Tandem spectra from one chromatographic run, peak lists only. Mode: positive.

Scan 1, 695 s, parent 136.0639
    90.008 <4>
    94.040 <5>
    112.014 <5>
    117.960 <3>
    118.967 <5>
    119.036 <3>
    136.063 <100>

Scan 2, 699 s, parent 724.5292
    87.046 <5>
    93.072 <6>
    107.086 <6>
    119.087 <8>
    121.102 <6>
    123.122 <5>
    124.998 <5>
    129.056 <5>
    133.105 <5>
    145.105 <6>
    161.134 <6>
    184.075 <56>
    201.166 <5>
    203.186 <7>
    266.284 <5>
    269.229 <5>
    279.273 <16>
    361.277 <100>
    362.281 <29>
    364.264 <44>
    365.272 <5>
    438.299 <6>
    484.283 <11>
    485.286 <5>
    583.516 <27>
    584.507 <13>
    721.596 <8>
    724.527 <98>

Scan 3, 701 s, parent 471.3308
    86.099 <9>
    130.086 <8>
    133.972 <8>
    157.128 <14>
    208.907 <7>
    217.062 <5>
    221.006 <7>
    238.920 <4>
    242.080 <6>
    251.057 <5>
    309.670 <8>
    319.169 <10>
    319.224 <5>
    326.091 <7>
    338.702 <7>
    341.342 <7>
    391.302 <6>
    425.293 <8>
    430.977 <6>
    433.313 <9>
    446.016 <10>
    450.414 <6>
    469.193 <7>
    469.319 <14>
    471.329 <100>

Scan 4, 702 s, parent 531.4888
    84.085 <3>
    121.098 <3>
    156.019 <3>
    162.029 <3>
    206.919 <2>
    217.889 <3>
    457.320 <5>
    486.039 <3>
    487.742 <3>
    489.799 <4>
    490.969 <3>
    493.302 <3>
    517.343 <3>
    521.644 <2>
    522.820 <4>
    525.404 <5>
    527.549 <4>
    528.412 <8>
    528.857 <3>
    529.145 <4>
    529.284 <3>
    529.332 <3>
    529.375 <5>
    529.445 <5>
    529.880 <2>
    531.490 <100>

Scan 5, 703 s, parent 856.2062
    184.075 <25>
    208.001 <13>
    224.068 <13>
    225.055 <23>
    226.044 <14>
    281.059 <12>
    285.014 <10>
    287.009 <13>
    299.063 <31>
    300.063 <16>
    301.062 <16>
    305.981 <39>
    355.074 <37>
    356.074 <21>
    357.071 <45>
    358.067 <14>
    359.033 <14>
    361.021 <12>
    371.103 <24>
    372.099 <22>
    373.097 <39>
    431.094 <13>
    446.119 <11>
    447.123 <20>
    817.203 <11>
    852.536 <26>
    853.251 <14>
    856.209 <100>

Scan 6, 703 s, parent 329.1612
    90.976 <12>
    98.985 <8>
    186.010 <12>
    229.890 <9>
    240.877 <10>
    241.088 <7>
    253.911 <8>
    263.899 <22>
    264.885 <6>
    281.904 <8>
    282.279 <6>
    283.145 <11>
    284.158 <9>
    286.310 <7>
    286.905 <10>
    287.319 <10>
    293.209 <10>
    314.310 <13>
    327.099 <13>
    329.161 <100>

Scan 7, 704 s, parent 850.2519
    91.060 <14>
    167.060 <18>
    223.067 <34>
    225.046 <28>
    239.098 <16>
    281.054 <31>
    285.011 <63>
    287.010 <20>
    297.085 <24>
    299.064 <96>
    300.064 <27>
    301.057 <11>
    355.074 <100>
    356.074 <23>
    357.066 <31>
    359.030 <58>
    360.029 <23>
    371.102 <90>
    372.108 <30>
    373.102 <25>
    429.090 <24>
    445.119 <40>
    446.133 <16>
    447.114 <14>
    599.500 <14>
    782.566 <23>
    807.989 <26>
    850.251 <21>

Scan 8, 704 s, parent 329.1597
    122.083 <8>
    158.021 <15>
    187.876 <4>
    221.867 <9>
    223.899 <8>
    234.904 <6>
    260.031 <8>
    263.893 <22>
    271.918 <5>
    272.094 <5>
    274.081 <16>
    280.910 <11>
    281.901 <18>
    282.278 <9>
    283.157 <20>
    286.318 <14>
    302.190 <13>
    302.330 <6>
    303.065 <8>
    305.085 <7>
    305.914 <13>
    306.976 <10>
    327.152 <10>
    329.160 <100>

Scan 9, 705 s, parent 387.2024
    87.042 <7>
    121.033 <8>
    213.950 <9>
    216.921 <6>
    227.031 <12>
    233.970 <9>
    263.315 <7>
    264.889 <10>
    284.809 <7>
    296.935 <9>
    318.949 <8>
    331.219 <6>
    341.180 <6>
    343.224 <7>
    346.978 <6>
    385.179 <6>
    385.209 <9>
    385.250 <49>
    387.199 <100>

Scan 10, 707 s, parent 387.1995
    97.086 <8>
    198.962 <6>
    268.998 <8>
    294.285 <6>
    302.003 <8>
    339.344 <6>
    339.864 <7>
    381.369 <5>
    382.388 <8>
    385.263 <33>
    385.326 <9>
    387.199 <100>

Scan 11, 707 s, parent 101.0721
    100.081 <7>
    100.113 <15>
    101.009 <7>
    101.072 <100>

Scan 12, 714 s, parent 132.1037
    86.097 <69>
    91.963 <5>
    98.008 <22>
    101.013 <11>
    106.016 <26>
    109.012 <10>
    111.023 <23>
    116.958 <10>
    132.104 <100>

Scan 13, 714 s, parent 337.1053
    155.004 <4>
    241.998 <5>
    242.856 <5>
    257.837 <7>
    276.810 <5>
    307.088 <6>
    313.982 <5>
    320.249 <9>
    321.379 <4>
    335.115 <7>
    335.184 <12>
    335.221 <14>
    337.107 <100>

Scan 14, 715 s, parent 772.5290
    87.045 <5>
    120.968 <9>
    125.003 <6>
    146.982 <15>
    164.013 <11>
    184.074 <75>
    195.008 <10>
    197.014 <5>
    213.007 <8>
    305.282 <5>
    385.268 <7>
    441.246 <5>
    478.323 <15>
    551.503 <8>
    577.527 <7>
    627.525 <7>
    631.505 <9>
    729.491 <15>
    730.496 <6>
    756.561 <11>
    757.557 <14>
    760.586 <16>
    760.634 <6>
    761.585 <12>
    768.502 <5>
    769.642 <6>
    769.681 <7>
    772.526 <100>

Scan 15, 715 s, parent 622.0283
    81.029 <6>
    87.044 <23>
    99.042 <5>
    101.093 <4>
    160.110 <4>
    195.104 <4>
    203.134 <4>
    245.940 <4>
    247.828 <5>
    252.941 <5>
    255.004 <4>
    258.167 <9>
    269.941 <5>
    280.178 <4>
    393.965 <5>
    455.981 <5>
    475.997 <6>
    540.011 <9>
    540.993 <5>
    573.379 <9>
    607.384 <7>
    618.342 <6>
    618.554 <5>
    619.252 <8>
    619.366 <54>
    619.451 <7>
    620.371 <16>
    622.030 <100>

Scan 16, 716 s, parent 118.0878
    102.958 <2>
    118.088 <100>

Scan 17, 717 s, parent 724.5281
    119.089 <9>
    125.000 <8>
    129.058 <7>
    143.087 <12>
    163.108 <10>
    184.075 <71>
    185.078 <10>
    185.137 <9>
    203.182 <19>
    223.154 <9>
    266.279 <12>
    267.295 <9>
    361.276 <100>
    362.280 <11>
    364.263 <38>
    365.268 <20>
    450.964 <7>
    484.288 <7>
    552.510 <10>
    583.510 <19>
    584.520 <22>
    590.908 <7>
    640.400 <7>
    720.569 <8>
    721.492 <7>
    721.583 <15>
    722.446 <8>
    724.525 <95>

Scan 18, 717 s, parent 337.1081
    157.121 <5>
    162.898 <5>
    163.025 <5>
    170.996 <6>
    173.136 <4>
    199.031 <7>
    204.100 <4>
    285.187 <4>
    303.171 <6>
    311.905 <6>
    319.242 <6>
    323.147 <6>
    335.227 <8>
    335.257 <4>
    337.111 <100>

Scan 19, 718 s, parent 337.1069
    170.995 <11>
    173.121 <12>
    190.906 <11>
    195.005 <5>
    211.182 <10>
    216.967 <9>
    266.269 <10>
    272.992 <9>
    314.061 <14>
    327.841 <19>
    331.953 <9>
    335.076 <18>
    335.215 <10>
    335.302 <14>
    337.109 <100>

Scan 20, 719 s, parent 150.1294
    135.105 <23>
    150.130 <100>

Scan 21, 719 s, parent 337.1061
    115.965 <86>
    149.131 <79>
    172.120 <83>
    179.094 <69>
    199.191 <59>
    242.851 <90>
    275.047 <72>
    293.995 <72>
    295.216 <76>
    298.998 <59>
    320.319 <76>
    335.187 <100>

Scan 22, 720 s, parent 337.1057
    97.100 <4>
    135.007 <5>
    184.106 <4>
    184.888 <6>
    302.936 <5>
    303.284 <5>
    311.976 <7>
    317.173 <7>
    317.882 <6>
    335.188 <5>
    335.220 <19>
    337.108 <100>

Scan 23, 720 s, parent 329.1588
    117.964 <10>
    120.966 <4>
    150.959 <5>
    175.073 <5>
    177.170 <9>
    205.885 <5>
    222.858 <5>
    230.892 <6>
    235.906 <5>
    241.143 <9>
    245.098 <8>
    245.874 <6>
    256.896 <7>
    257.898 <5>
    263.901 <8>
    264.887 <9>
    271.812 <8>
    277.137 <8>
    281.051 <11>
    281.896 <6>
    283.151 <11>
    286.326 <9>
    293.176 <9>
    303.030 <6>
    324.669 <6>
    329.160 <100>

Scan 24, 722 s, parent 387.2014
    115.965 <7>
    135.004 <5>
    151.026 <8>
    233.185 <5>
    265.097 <4>
    285.191 <7>
    299.163 <7>
    313.178 <7>
    331.191 <5>
    339.350 <5>
    341.200 <17>
    385.208 <6>
    385.263 <40>
    387.199 <100>

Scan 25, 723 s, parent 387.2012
    176.984 <7>
    202.900 <7>
    284.156 <5>
    322.979 <5>
    341.198 <5>
    360.792 <8>
    384.748 <4>
    384.974 <5>
    385.177 <5>
    385.260 <45>
    387.200 <100>

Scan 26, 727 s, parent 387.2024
    140.960 <7>
    153.995 <7>
    162.911 <6>
    184.890 <9>
    213.155 <5>
    218.050 <5>
    241.036 <6>
    255.152 <5>
    284.159 <15>
    326.871 <4>
    339.344 <4>
    341.202 <6>
    341.664 <7>
    342.200 <5>
    372.239 <8>
    380.002 <10>
    385.219 <9>
    385.255 <26>
    385.297 <20>
    387.202 <100>

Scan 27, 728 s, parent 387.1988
    154.966 <6>
    162.903 <6>
    171.155 <7>
    184.905 <4>
    195.032 <6>
    227.186 <5>
    250.029 <5>
    263.234 <4>
    272.335 <6>
    283.153 <5>
    299.144 <3>
    338.348 <6>
    341.200 <11>
    362.772 <7>
    385.252 <20>
    385.290 <10>
    385.419 <8>
    387.202 <100>

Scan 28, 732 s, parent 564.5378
    250.255 <16>
    251.263 <2>
    262.255 <100>
    263.259 <19>
    280.266 <17>
    281.273 <4>
    282.281 <3>
    528.512 <6>
    546.442 <2>
    546.524 <66>
    547.529 <21>
    548.536 <4>
    561.326 <10>

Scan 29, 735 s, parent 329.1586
    90.977 <3>
    158.968 <6>
    158.999 <11>
    162.995 <7>
    167.072 <5>
    186.090 <6>
    193.038 <7>
    196.863 <5>
    212.880 <6>
    234.905 <4>
    240.885 <6>
    244.890 <5>
    261.136 <6>
    263.896 <16>
    264.895 <5>
    265.893 <10>
    280.904 <5>
    281.902 <7>
    285.142 <5>
    286.309 <6>
    286.904 <5>
    287.320 <6>
    304.908 <6>
    310.311 <6>
    314.028 <7>
    327.160 <6>
    329.160 <100>

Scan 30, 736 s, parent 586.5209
    87.044 <1>
    101.063 <1>
    108.086 <1>
    117.090 <1>
    184.888 <1>
    190.906 <1>
    195.104 <1>
    215.170 <1>
    345.232 <1>
    359.192 <1>
    367.301 <1>
    398.473 <1>
    416.837 <1>
    419.690 <1>
    522.891 <1>
    525.273 <1>
    529.482 <1>
    548.419 <1>
    560.316 <1>
    562.951 <2>
    564.565 <1>
    569.513 <1>
    582.858 <2>
    582.920 <1>
    583.327 <2>
    583.376 <5>
    584.381 <1>
    586.516 <100>

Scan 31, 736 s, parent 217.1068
    99.045 <6>
    133.931 <7>
    158.031 <10>
    174.962 <14>
    182.098 <6>
    217.105 <100>

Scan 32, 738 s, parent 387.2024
    86.055 <5>
    117.959 <7>
    183.115 <9>
    211.026 <8>
    220.864 <7>
    221.134 <9>
    254.050 <12>
    341.186 <11>
    347.279 <5>
    352.271 <7>
    369.211 <6>
    379.996 <7>
    385.218 <13>
    385.263 <70>
    387.201 <100>

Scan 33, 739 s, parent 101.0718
    98.011 <25>
    101.072 <100>

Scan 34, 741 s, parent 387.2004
    90.977 <6>
    133.091 <7>
    190.042 <7>
    221.121 <3>
    237.042 <4>
    243.188 <6>
    261.266 <6>
    283.153 <6>
    295.904 <6>
    304.977 <7>
    327.213 <5>
    339.341 <5>
    342.192 <6>
    365.012 <5>
    383.688 <8>
    385.053 <4>
    385.180 <6>
    385.200 <6>
    385.257 <67>
    385.460 <4>
    387.199 <100>

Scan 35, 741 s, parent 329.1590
    117.959 <9>
    120.970 <12>
    149.060 <12>
    164.921 <13>
    174.996 <6>
    194.851 <17>
    201.128 <10>
    211.888 <13>
    212.882 <10>
    217.882 <15>
    240.879 <17>
    263.865 <9>
    263.892 <18>
    264.895 <9>
    281.858 <13>
    281.907 <8>
    282.900 <13>
    283.152 <14>
    283.285 <14>
    284.820 <16>
    286.313 <11>
    287.312 <11>
    318.076 <13>
    327.241 <9>
    329.162 <100>

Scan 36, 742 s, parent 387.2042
    80.948 <3>
    133.975 <7>
    151.155 <5>
    216.922 <5>
    274.031 <5>
    279.981 <6>
    283.151 <5>
    292.262 <4>
    299.145 <6>
    304.359 <11>
    320.857 <6>
    324.099 <4>
    339.353 <4>
    341.188 <8>
    342.198 <6>
    342.777 <5>
    347.020 <5>
    350.800 <4>
    363.818 <4>
    369.266 <7>
    385.211 <4>
    385.260 <51>
    387.203 <100>

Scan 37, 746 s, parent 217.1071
    80.948 <17>
    82.945 <3>
    90.979 <6>
    107.049 <1>
    133.931 <5>
    135.925 <3>
    136.047 <2>
    138.098 <1>
    143.960 <1>
    145.106 <1>
    148.035 <2>
    148.986 <1>
    149.062 <2>
    151.943 <5>
    153.939 <3>
    155.161 <1>
    156.144 <1>
    158.960 <1>
    161.095 <2>
    171.948 <2>
    174.960 <5>
    176.952 <5>
    177.139 <1>
    181.158 <1>
    182.122 <2>
    192.971 <10>
    200.137 <2>
    217.107 <100>

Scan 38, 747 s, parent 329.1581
    115.964 <7>
    143.114 <6>
    167.107 <7>
    190.880 <7>
    235.901 <6>
    236.889 <8>
    247.869 <6>
    254.909 <6>
    263.895 <18>
    264.895 <5>
    269.004 <3>
    280.911 <6>
    281.915 <8>
    283.159 <6>
    283.903 <6>
    284.817 <9>
    285.164 <5>
    287.326 <5>
    294.224 <6>
    304.908 <6>
    327.116 <5>
    327.242 <8>
    329.157 <100>

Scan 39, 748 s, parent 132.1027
    86.095 <74>
    87.088 <20>
    103.957 <15>
    106.020 <27>
    107.013 <50>
    109.019 <30>
    111.021 <50>
    115.969 <33>
    116.976 <17>
    120.026 <28>
    121.952 <14>
    121.967 <15>
    123.964 <11>
    132.106 <100>

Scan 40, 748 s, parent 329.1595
    123.078 <9>
    159.075 <9>
    192.007 <11>
    211.874 <7>
    212.878 <6>
    219.902 <6>
    230.893 <11>
    236.911 <10>
    240.868 <11>
    244.889 <6>
    245.866 <8>
    246.880 <5>
    262.893 <11>
    263.847 <11>
    263.899 <13>
    267.859 <7>
    271.972 <6>
    280.906 <9>
    282.193 <10>
    282.282 <11>
    282.896 <11>
    283.124 <6>
    283.154 <6>
    284.178 <7>
    285.891 <6>
    289.059 <6>
    310.307 <9>
    329.163 <100>

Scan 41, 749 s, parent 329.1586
    116.974 <10>
    118.972 <7>
    119.129 <11>
    149.064 <8>
    170.046 <8>
    209.884 <12>
    223.900 <6>
    228.901 <7>
    233.161 <11>
    235.895 <7>
    236.896 <8>
    246.076 <5>
    255.907 <6>
    260.880 <5>
    262.896 <11>
    263.885 <7>
    268.268 <10>
    270.073 <7>
    271.117 <6>
    280.910 <15>
    281.897 <9>
    282.907 <7>
    283.157 <16>
    283.898 <6>
    286.907 <21>
    286.977 <6>
    300.962 <7>
    329.159 <100>

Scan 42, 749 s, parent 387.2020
    115.960 <8>
    171.022 <7>
    216.894 <8>
    216.979 <6>
    218.919 <5>
    220.020 <5>
    220.867 <7>
    246.906 <5>
    299.151 <5>
    327.175 <6>
    339.340 <4>
    341.188 <11>
    385.260 <53>
    385.384 <12>
    387.201 <100>

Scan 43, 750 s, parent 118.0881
    116.974 <11>
    117.980 <14>
    118.088 <100>

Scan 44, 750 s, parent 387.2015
    80.948 <5>
    209.137 <4>
    212.989 <3>
    270.876 <4>
    270.967 <4>
    273.074 <6>
    283.153 <5>
    303.837 <4>
    311.169 <4>
    341.162 <3>
    341.198 <9>
    345.152 <5>
    359.062 <6>
    384.700 <4>
    385.260 <60>
    387.202 <100>

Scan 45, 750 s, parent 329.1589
    90.976 <10>
    99.045 <15>
    109.106 <10>
    123.122 <10>
    163.003 <10>
    211.883 <9>
    222.879 <13>
    228.905 <14>
    230.893 <10>
    243.889 <9>
    245.849 <8>
    245.875 <12>
    253.907 <11>
    257.898 <11>
    262.855 <10>
    263.010 <14>
    263.897 <19>
    270.978 <8>
    279.907 <13>
    280.912 <12>
    283.158 <9>
    283.904 <13>
    284.160 <14>
    286.908 <8>
    286.981 <10>
    299.259 <8>
    304.926 <10>
    329.158 <100>

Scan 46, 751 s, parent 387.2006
    108.014 <5>
    110.043 <6>
    110.121 <5>
    158.127 <6>
    180.989 <6>
    231.042 <3>
    258.826 <4>
    261.063 <6>
    266.992 <4>
    283.167 <10>
    327.962 <4>
    330.091 <5>
    339.262 <4>
    339.367 <10>
    341.190 <22>
    345.239 <7>
    371.229 <6>
    379.970 <4>
    385.262 <53>
    387.201 <100>

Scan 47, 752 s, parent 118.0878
    116.974 <26>
    117.930 <6>
    117.981 <21>
    118.088 <100>
    118.124 <6>

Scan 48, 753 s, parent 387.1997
    133.106 <5>
    135.000 <6>
    169.983 <3>
    184.901 <4>
    216.933 <4>
    218.074 <6>
    226.950 <4>
    248.913 <4>
    254.258 <4>
    269.128 <5>
    339.351 <3>
    341.192 <4>
    342.200 <8>
    351.173 <6>
    367.154 <3>
    370.045 <3>
    384.167 <3>
    385.161 <4>
    385.215 <8>
    385.257 <31>
    385.294 <18>
    387.201 <100>

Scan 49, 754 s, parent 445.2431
    95.016 <4>
    106.950 <2>
    147.123 <5>
    151.987 <3>
    171.013 <4>
    226.879 <3>
    228.946 <3>
    233.964 <4>
    263.886 <4>
    274.836 <4>
    341.195 <9>
    374.986 <3>
    387.026 <5>
    399.236 <18>
    403.027 <2>
    418.771 <5>
    425.257 <3>
    443.219 <3>
    443.296 <12>
    443.335 <15>
    445.242 <100>

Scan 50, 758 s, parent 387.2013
    140.959 <2>
    160.032 <3>
    162.996 <5>
    182.864 <3>
    184.886 <5>
    216.916 <4>
    218.923 <5>
    243.162 <3>
    260.955 <2>
    325.230 <2>
    327.160 <4>
    338.324 <3>
    341.197 <8>
    342.764 <3>
    353.845 <5>
    380.286 <5>
    384.276 <3>
    384.706 <3>
    385.101 <3>
    385.154 <9>
    385.195 <7>
    385.265 <39>
    387.199 <100>

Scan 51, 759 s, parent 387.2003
    82.939 <4>
    96.925 <5>
    108.093 <5>
    184.893 <2>
    216.922 <4>
    274.166 <4>
    282.823 <3>
    283.149 <4>
    304.985 <5>
    318.948 <3>
    324.933 <4>
    341.200 <7>
    341.261 <2>
    342.769 <2>
    343.205 <4>
    345.123 <3>
    345.273 <3>
    385.261 <42>
    387.200 <100>

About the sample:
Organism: Mus musculus
Acquired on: maXis
Study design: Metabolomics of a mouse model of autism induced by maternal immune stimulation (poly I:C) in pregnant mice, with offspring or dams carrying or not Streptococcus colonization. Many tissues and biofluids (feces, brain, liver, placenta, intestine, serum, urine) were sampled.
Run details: treatment: poly I:C, Streptococcus; material: brain
Title: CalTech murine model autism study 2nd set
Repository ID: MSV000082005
